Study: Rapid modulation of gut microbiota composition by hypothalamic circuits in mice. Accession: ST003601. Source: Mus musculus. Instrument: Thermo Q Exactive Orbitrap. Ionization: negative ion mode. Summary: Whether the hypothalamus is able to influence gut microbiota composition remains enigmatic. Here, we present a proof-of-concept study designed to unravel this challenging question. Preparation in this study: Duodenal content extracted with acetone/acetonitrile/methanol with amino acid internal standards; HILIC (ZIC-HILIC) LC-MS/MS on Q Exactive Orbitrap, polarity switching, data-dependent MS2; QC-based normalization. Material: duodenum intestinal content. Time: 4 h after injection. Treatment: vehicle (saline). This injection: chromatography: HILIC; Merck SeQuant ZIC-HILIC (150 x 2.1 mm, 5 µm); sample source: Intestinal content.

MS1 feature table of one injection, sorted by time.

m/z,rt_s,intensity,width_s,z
155.0475,1590,2.9e4,22,-
195.9065,1593,7.4e4,90,-
91.9909,1593,7.3e4,58,-
127.8714,1593,4.3e4,22,-
98.0255,1597,4.8e4,74,-
92.0107,1600,7.9e4,45,-
148.9812,1600,3.6e4,64,-
376.8769,1600,2.7e4,22,-
240.9109,1603,1.2e5,250,-
235.9264,1603,4.8e4,70,-
188.8586,1603,3.8e4,67,-
196.9475,1603,3.4e4,26,-
90.9891,1606,6.2e4,42,-
220.9271,1606,3.5e4,38,-
286.9119,1606,3.5e4,51,-
124.9563,1606,2.5e4,22,-
124.8924,1609,1.2e5,167,-
146.9841,1609,1.1e5,218,-
248.8870,1609,6.1e4,193,-
313.9308,1609,5.4e4,135,-
136.8958,1609,5.0e4,32,-
162.8952,1609,4.9e4,64,-
160.8802,1609,3.6e4,38,-
129.0319,1609,3.2e4,19,-
265.8770,1613,6.6e4,61,-
104.0363,1613,5.2e4,22,-
146.0294,1613,3.4e4,61,-
165.9071,1613,2.9e4,45,-
182.9828,1616,2.6e5,51,-
244.9855,1616,4.1e4,67,-
114.0209,1616,3.6e4,19,-
191.0105,1616,3.2e4,26,-
181.9006,1616,2.9e4,19,-
339.2003,1616,2.5e4,22,-
68.9958,1619,7.1e5,32,-
315.8334,1619,1.5e5,122,-
91.0150,1619,8.8e4,58,-
117.9299,1619,4.4e4,67,-
201.1252,1619,3.6e4,32,-
91.0343,1619,3.3e4,35,-
